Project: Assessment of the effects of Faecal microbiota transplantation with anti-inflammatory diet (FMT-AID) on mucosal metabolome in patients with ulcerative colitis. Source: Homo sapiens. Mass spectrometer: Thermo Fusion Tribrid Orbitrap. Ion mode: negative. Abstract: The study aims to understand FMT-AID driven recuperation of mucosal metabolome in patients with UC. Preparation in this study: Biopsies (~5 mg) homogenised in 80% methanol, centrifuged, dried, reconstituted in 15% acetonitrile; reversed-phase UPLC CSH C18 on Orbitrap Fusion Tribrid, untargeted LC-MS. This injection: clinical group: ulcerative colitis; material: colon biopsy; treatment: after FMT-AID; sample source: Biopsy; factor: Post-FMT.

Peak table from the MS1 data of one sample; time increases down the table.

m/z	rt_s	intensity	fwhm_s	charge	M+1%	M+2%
247.1705	608	9.3e4	7	-	-	-
391.2702	608	8.9e4	9	-	-	-
347.1995	608	7.0e4	9	-	-	-
379.1566	608	5.5e4	37	-	-	-
337.2386	608	4.4e4	30	-	-	-
349.2384	608	2.3e4	23	-	-	-
349.1966	608	2.2e4	7	-	-	-
427.1639	608	2.2e4	14	-	-	-
390.2650	608	2.2e4	53	-	-	-
255.1967	608	1.7e4	20	-	-	-
169.0869	608	1.4e4	117	-	-	-
291.1645	608	1.3e4	20	-	-	-
88.0402	608	1.1e4	46	-	-	-
279.2331	610	7.3e4	23	1	20	-
645.3398	610	6.6e4	7	-	-	-
389.2369	610	6.0e4	14	-	-	-
257.2124	610	4.0e4	11	-	-	-
171.1026	610	2.4e4	93	-	-	-
325.2384	610	1.4e4	23	-	-	-
378.9186	610	1.2e4	16	-	-	-
138.0195	610	1.2e4	69	-	-	-
402.3591	612	9.0e4	7	-	-	-
91.0049	612	3.5e4	34	-	-	-
377.2101	612	2.6e4	9	-	-	-
466.1665	612	2.2e4	20	-	-	-
415.2702	612	2.2e4	7	-	-	-
291.1966	612	2.2e4	12	-	-	-
414.3227	612	1.5e4	7	-	-	-
408.1610	612	1.4e4	18	-	-	-
162.9823	612	1.4e4	249	-	-	-
546.2825	612	1.3e4	59	-	-	-
297.2073	612	1.2e4	37	-	-	-
281.2124	614	8.3e4	7	-	-	-
371.1996	614	4.1e4	9	-	-	-
407.1875	614	1.8e4	87	-	-	-
315.1274	614	1.1e4	11	-	-	-
389.2100	614	1.0e4	16	-	-	-
381.2283	616	3.5e4	7	-	-	-
852.5776	616	2.0e4	62	-	-	-
369.2284	616	1.8e4	12	-	-	-
145.0869	616	1.3e4	132	-	-	-
380.1596	616	1.1e4	25	-	-	-
112.9990	616	1.1e4	43	-	-	-
115.9223	616	1.1e4	16	-	-	-
178.9773	616	9.9e3	16	-	-	-
315.1967	617	7.9e4	12	1	18	-
385.1998	617	7.2e4	7	-	-	-
276.1970	617	6.4e4	5	-	-	-
477.2497	617	5.9e4	9	-	-	-
363.2543	617	5.8e4	11	-	-	-
365.1405	617	2.3e4	75	-	-	-
294.1834	617	1.6e4	110	-	-	-
342.1829	617	1.5e4	146	-	-	-
356.9793	617	1.4e4	18	-	-	-
325.1957	617	1.4e4	32	-	-	-
574.4782	617	1.4e4	30	-	-	-
297.1626	617	1.3e4	45	-	-	-
379.2689	617	1.2e4	12	-	-	-
533.2885	617	1.0e4	16	-	-	-
168.0302	617	9.4e3	9	-	-	-
285.2073	619	7.5e4	9	-	-	-
383.2230	619	6.8e4	9	-	-	-
668.4568	619	3.7e4	34	1	37	-
393.1719	619	3.7e4	55	-	-	-
305.2124	619	3.5e4	9	-	-	-
327.1638	619	3.2e4	155	-	-	-
165.0408	619	2.9e4	7	-	-	-
355.1951	619	2.9e4	141	-	-	-
299.2019	619	2.1e4	11	-	-	-
353.1889	619	2.1e4	9	-	-	-
850.5613	619	1.8e4	112	-	-	-
573.4851	619	1.5e4	32	-	-	-
482.3033	619	1.2e4	12	-	-	-
304.9142	619	1.2e4	25	-	-	-
878.5927	619	1.2e4	30	-	-	-
72.9929	619	1.0e4	20	-	-	-
453.2624	619	1.0e4	11	-	-	-
810.5667	619	9.7e3	11	-	-	-
405.2414	619	9.3e3	14	-	-	-
776.5442	621	4.8e4	84	1	52	-
854.5929	621	4.1e4	59	1	49	-
377.2732	621	4.0e4	66	-	-	-
556.3315	621	3.8e4	125	1	41	-
831.5961	621	3.8e4	123	-	-	-
828.5749	621	3.6e4	91	1	59	-
173.9261	621	3.5e4	32	-	-	-
392.2290	621	3.3e4	135	-	-	-
129.9362	621	2.7e4	34	-	-	-
409.2362	621	2.2e4	148	-	-	-
157.0869	621	2.2e4	68	-	-	-
510.2924	621	2.1e4	125	-	-	-
357.2802	621	2.1e4	20	-	-	-
555.2731	621	2.0e4	126	-	-	-
484.2765	621	2.0e4	141	-	-	-
610.5419	621	1.9e4	55	-	-	-
621.3063	621	1.4e4	69	-	-	-
100.9350	621	1.3e4	41	-	-	-
566.3469	621	1.3e4	34	-	-	-
459.2154	621	1.3e4	48	-	-	-
199.0976	621	1.2e4	87	-	-	-
130.9288	621	1.2e4	27	-	-	-
774.5463	621	1.2e4	14	-	-	-
510.2531	621	1.1e4	14	-	-	-
885.5508	621	1.1e4	14	-	-	-
740.5248	621	1.1e4	50	-	-	-
853.5804	621	1.1e4	30	-	-	-
249.1133	621	9.4e3	16	-	-	-
402.2496	621	8.4e3	14	-	-	-
589.3497	623	5.9e4	7	-	-	-
396.3485	623	2.7e4	28	-	-	-
339.2153	623	2.6e4	7	-	-	-
259.1917	623	2.1e4	16	-	-	-
277.1809	623	1.7e4	9	-	-	-
325.1482	623	1.4e4	155	-	-	-
84.9905	623	1.3e4	237	-	-	-
232.9319	623	1.3e4	62	-	-	-
273.2074	623	1.3e4	7	-	-	-
339.2541	624	3.7e4	14	-	-	-
207.1027	624	1.5e4	37	-	-	-
311.1796	624	1.4e4	32	-	-	-
182.0458	624	1.1e4	29	-	-	-
376.1555	626	6.1e4	7	-	-	-
341.2335	626	5.9e4	9	-	-	-
481.3648	626	3.9e4	7	-	-	-
431.2026	626	3.1e4	7	-	-	-
267.1967	628	9.3e4	7	-	-	-
229.1810	628	6.7e4	21	-	-	-
319.1630	628	3.3e4	7	-	-	-
483.3191	628	2.5e4	7	-	-	-
68.9955	628	1.0e4	27	-	-	-
402.1503	630	1.5e4	7	-	-	-
512.2991	632	6.9e4	11	-	-	-
311.2230	632	5.7e4	9	-	-	-
411.2155	632	4.0e4	7	-	-	-
378.2418	632	2.4e4	14	-	-	-
851.5646	632	9.0e3	16	-	-	-
243.1967	633	9.3e4	7	-	-	-
329.2486	633	8.4e4	12	-	-	-
743.4132	633	4.8e4	7	-	-	-
511.3040	633	2.3e4	135	-	-	-
175.0783	633	1.6e4	162	-	-	-
375.2388	633	1.4e4	12	-	-	-
786.5294	633	8.5e3	11	-	-	-
358.1450	635	3.9e4	7	-	-	-
407.2569	635	3.3e4	37	-	-	-
481.3537	635	2.5e4	11	-	-	-
283.2281	635	2.2e4	12	-	-	-
353.2157	635	2.1e4	55	-	-	-
187.9418	635	1.9e4	87	-	-	-
399.2309	635	1.3e4	7	-	-	-
653.3447	637	5.4e4	7	-	-	-
562.3153	637	2.6e4	7	-	-	-
355.3218	637	2.3e4	16	-	-	-
586.3159	637	1.9e4	9	-	-	-
325.1956	637	1.4e4	18	-	-	-
148.9389	637	1.2e4	32	-	-	-
337.2059	637	1.2e4	125	-	-	-
184.9159	637	8.7e3	14	-	-	-
360.1607	639	6.9e4	9	-	-	-
437.2910	639	6.3e4	9	-	-	-
301.1662	639	5.3e4	7	-	-	-
416.3383	639	5.3e4	7	-	-	-
389.2311	639	5.0e4	7	-	-	-
285.2437	639	4.9e4	11	-	-	-
474.2628	639	4.8e4	16	1	23	-
391.2881	639	4.1e4	36	-	-	-
413.2312	639	3.0e4	7	-	-	-
372.3122	639	2.5e4	12	-	-	-
482.2887	639	2.0e4	7	-	-	-
357.2203	639	1.8e4	7	-	-	-
503.2650	639	1.8e4	16	-	-	-
303.2003	639	1.7e4	125	-	-	-
329.2699	639	1.7e4	9	-	-	-
264.8370	639	1.6e4	7	-	-	-
297.1626	639	1.2e4	28	-	-	-
453.2626	639	1.2e4	69	-	-	-
125.0355	639	9.7e3	14	-	-	-
325.2384	642	1.2e4	14	-	-	-
130.9284	642	1.2e4	18	-	-	-
477.2983	642	1.0e4	25	-	-	-
293.2124	644	8.1e4	9	-	-	-
416.2807	644	3.0e4	69	-	-	-
323.1688	644	2.8e4	133	-	-	-
333.1842	644	2.3e4	7	-	-	-
381.2471	644	2.1e4	80	-	-	-
311.1581	644	1.7e4	39	-	-	-
325.1731	644	1.6e4	117	-	-	-
185.1183	644	1.5e4	87	-	-	-
452.2867	644	1.4e4	57	-	-	-
384.1611	644	1.3e4	12	-	-	-
165.0192	644	1.2e4	60	-	-	-
333.2447	644	9.7e3	52	-	-	-
568.2660	646	8.3e4	20	1	32	-
355.1584	646	7.9e4	11	-	-	-
341.1794	646	6.2e4	149	-	-	-
173.5382	646	6.0e4	28	-	-	-
299.0312	646	4.3e4	25	-	-	-
363.2671	646	2.4e4	80	-	-	-
335.2636	646	2.2e4	98	-	-	-
403.1637	646	1.8e4	12	-	-	-
532.3022	646	1.7e4	11	-	-	-
285.1263	646	1.6e4	76	-	-	-
592.2660	646	1.5e4	14	-	-	-
500.2976	646	1.5e4	7	-	-	-
397.2266	646	1.5e4	141	-	-	-
500.4037	646	1.4e4	12	-	-	-
573.4851	646	1.3e4	36	-	-	-
311.2304	646	1.2e4	27	-	-	-
249.1134	646	8.0e3	20	-	-	-
275.1689	648	9.8e4	130	-	-	-
293.1795	648	9.4e4	126	-	-	-
305.2488	648	8.5e4	14	1	20	-
398.2702	648	5.7e4	75	1	34	-
481.2996	648	4.9e4	103	1	30	-
442.1666	648	4.9e4	14	1	25	-
327.2906	648	3.7e4	27	-	-	-
284.2234	648	3.1e4	9	-	-	-
421.2269	648	2.9e4	112	-	-	-
301.2386	648	2.7e4	18	-	-	-
600.2039	648	2.2e4	18	-	-	-
437.3038	648	1.7e4	21	-	-	-
337.1844	648	1.6e4	134	-	-	-
885.5507	648	1.2e4	76	-	-	-
400.1560	648	1.2e4	7	-	-	-
309.1016	648	9.0e3	28	-	-	-
325.1189	648	7.9e3	25	-	-	-
313.2386	649	4.4e4	14	-	-	-
554.4792	649	4.1e4	34	1	35	-
496.3411	649	2.6e4	18	-	-	-
367.2314	649	2.4e4	80	-	-	-
339.1735	649	1.4e4	100	-	-	-
395.2631	649	1.4e4	71	-	-	-
289.1481	649	1.2e4	96	-	-	-
349.2515	649	8.1e3	16	-	-	-
299.2230	651	5.1e4	18	1	20	-
391.2467	651	3.5e4	7	-	-	-
353.2159	651	2.8e4	68	-	-	-
612.3314	651	2.5e4	16	-	-	-
183.0298	651	9.3e3	16	-	-	-
711.4234	653	8.4e4	9	1	51	-
333.2205	653	6.7e4	11	-	-	-
477.3434	653	6.0e4	14	1	29	-
415.2467	653	2.7e4	7	-	-	-
319.1916	653	2.5e4	23	-	-	-
335.2175	653	1.9e4	7	-	-	-
383.2360	653	1.5e4	7	-	-	-
412.9666	653	9.4e3	27	-	-	-
393.2779	655	9.4e4	14	1	26	-
529.2806	655	4.9e4	7	-	-	-
489.2861	655	4.0e4	20	1	31	-
367.2467	655	2.0e4	11	-	-	-
500.2566	655	2.0e4	20	-	-	-
764.5454	655	8.4e3	34	-	-	-
528.2733	656	4.7e4	9	-	-	-
544.2667	656	3.3e4	11	-	-	-
500.3038	656	1.9e4	12	-	-	-
422.3641	656	1.6e4	32	-	-	-
329.2699	656	1.3e4	16	-	-	-
727.4183	658	2.9e4	9	1	47	-
554.3827	658	1.6e4	11	-	-	-
321.2203	658	1.6e4	89	-	-	-
467.3144	658	1.2e4	53	-	-	-
333.2795	660	2.1e4	21	-	-	-
365.2699	660	1.7e4	21	-	-	-
582.4142	660	1.7e4	12	-	-	-
316.9480	660	1.2e4	18	-	-	-
347.2444	660	1.2e4	9	-	-	-
786.5302	660	1.1e4	23	-	-	-
138.0559	660	7.6e3	14	-	-	-
778.5613	662	5.2e4	50	-	-	-
283.2644	662	5.0e4	21	1	24	-
597.4236	662	3.5e4	9	-	-	-
531.2731	662	2.4e4	130	-	-	-
614.3468	662	2.3e4	11	-	-	-
464.2786	662	1.8e4	7	-	-	-
383.1898	662	1.6e4	21	-	-	-
470.1979	662	1.5e4	12	-	-	-
129.9362	662	1.3e4	16	-	-	-
503.2656	662	1.3e4	11	-	-	-
701.5134	662	1.0e4	48	-	-	-
833.6119	662	9.8e3	14	-	-	-
250.1451	662	9.5e3	12	-	-	-
790.5981	662	9.0e3	14	-	-	-
747.5665	664	6.5e4	85	1	49	-
490.3305	664	4.5e4	18	-	-	-
788.5456	664	4.2e4	93	1	50	-
420.2603	664	2.7e4	110	-	-	-
325.2750	664	2.7e4	9	-	-	-
553.3974	664	2.4e4	7	-	-	-
402.2497	664	1.2e4	69	-	-	-
164.0716	664	7.8e3	14	-	-	-
257.2124	665	4.5e4	16	-	-	-
349.2750	665	4.1e4	9	-	-	-
325.2385	665	2.5e4	9	-	-	-
581.2552	665	1.8e4	9	-	-	-
512.2992	665	1.8e4	9	-	-	-
251.0926	665	1.6e4	119	-	-	-
405.2778	665	1.5e4	112	-	-	-
590.3466	667	4.0e4	9	-	-	-
608.3185	667	4.0e4	7	-	-	-
373.2750	667	1.8e4	7	-	-	-
617.4176	667	1.5e4	11	-	-	-
168.0302	667	7.9e3	16	-	-	-
271.2281	669	7.8e4	9	-	-	-
474.2862	669	4.0e4	80	-	-	-
520.2666	669	3.2e4	9	-	-	-
779.5645	669	2.3e4	50	-	-	-
468.1824	669	1.4e4	11	-	-	-
325.1957	669	1.3e4	20	-	-	-
321.2111	669	1.2e4	105	-	-	-
389.2098	669	1.1e4	39	-	-	-
602.4542	669	9.2e3	11	-	-	-
513.3222	671	7.3e4	9	-	-	-
653.4064	671	5.6e4	7	-	-	-
403.2620	671	5.2e4	109	1	30	-
401.2464	671	5.0e4	85	-	-	-
546.3930	671	1.8e4	37	-	-	-
391.2980	671	1.6e4	71	-	-	-
313.2750	671	1.2e4	9	-	-	-
752.5243	671	1.2e4	12	-	-	-
769.5588	671	1.2e4	28	-	-	-
429.1794	671	1.0e4	9	-	-	-
263.1655	671	9.4e3	18	-	-	-
153.0192	671	8.9e3	41	-	-	-
183.0299	671	8.2e3	14	-	-	-
701.4275	672	9.8e4	9	1	44	-
655.4222	672	7.6e4	9	1	40	-
381.1741	672	2.4e4	14	-	-	-
381.3376	672	2.2e4	39	-	-	-
383.3533	672	1.8e4	75	-	-	-
494.3619	674	6.6e4	20	1	31	-
375.2307	674	6.1e4	116	-	-	-
353.3063	674	5.3e4	21	1	22	-
698.5134	674	3.2e4	59	1	47	-
299.2018	674	3.1e4	9	-	-	-
700.5300	674	3.0e4	21	1	32	-
421.2724	674	1.8e4	73	-	-	-
449.2675	676	7.8e4	117	-	-	-
746.5138	676	6.9e4	44	1	55	-
726.5452	676	4.4e4	30	1	44	-
776.5622	676	2.9e4	16	1	49	-
742.5401	676	2.2e4	59	1	55	-
736.5295	676	2.1e4	20	1	46	-
764.5240	676	1.7e4	101	-	-	-
716.5250	676	1.6e4	53	-	-	-
130.9288	676	1.5e4	12	-	-	-
720.4980	676	1.3e4	25	-	-	-
773.5346	676	1.3e4	43	-	-	-
725.5333	676	1.1e4	12	-	-	-
115.9066	676	8.1e3	14	-	-	-
451.2832	678	7.2e4	107	-	-	-
731.4048	678	4.7e4	9	-	-	-
77.2697	678	3.7e4	7	-	-	-
741.4337	678	3.3e4	9	-	-	-
457.2267	678	3.3e4	12	-	-	-
342.2650	678	1.8e4	7	-	-	-
762.5086	678	1.6e4	57	-	-	-
557.4578	678	1.3e4	44	-	-	-
182.0458	678	1.2e4	85	-	-	-
227.1290	678	1.1e4	66	-	-	-
740.5250	678	1.1e4	21	-	-	-
80.2792	678	9.0e3	11	-	-	-
242.1763	678	7.6e3	34	-	-	-
435.2882	680	4.1e4	75	-	-	-
774.5456	680	3.1e4	46	1	73	-
714.5085	680	2.1e4	43	1	47	-
213.0227	680	8.5e3	11	-	-	-
405.2682	680	8.3e3	18	-	-	-
361.2153	681	5.8e4	11	-	-	-
423.2519	681	4.6e4	116	1	23	-
546.2819	681	3.9e4	11	1	30	-
768.5562	681	1.8e4	66	-	-	-
363.2124	681	1.7e4	7	-	-	-
771.5192	681	1.4e4	66	1	64	-
100.9350	681	1.3e4	53	-	-	-
745.5588	681	1.3e4	25	-	-	-
505.3130	681	1.3e4	11	-	-	-
534.3568	681	1.1e4	12	-	-	-
102.9377	681	1.1e4	23	-	-	-
124.0402	681	7.9e3	18	-	-	-
112.0232	681	7.6e3	9	-	-	-
738.5086	683	3.4e4	41	1	55	-
351.2906	683	3.1e4	7	-	-	-
375.2906	683	2.5e4	9	-	-	-
450.2710	683	2.0e4	78	-	-	-
433.2725	683	1.8e4	94	-	-	-
376.2342	683	1.3e4	73	-	-	-
405.2412	683	1.2e4	73	-	-	-
378.2861	685	6.3e4	78	-	-	-
616.3625	685	2.2e4	7	-	-	-
309.2801	685	2.1e4	21	-	-	-
130.9466	685	1.1e4	21	-	-	-
112.9872	685	7.2e3	21	-	-	-
524.3358	687	3.4e4	7	-	-	-
249.1531	687	2.5e4	125	-	-	-
344.2808	687	2.2e4	7	-	-	-
434.3043	687	1.8e4	9	-	-	-
115.9226	687	1.2e4	23	-	-	-
333.2684	687	8.8e3	53	-	-	-
764.5451	687	8.7e3	11	-	-	-
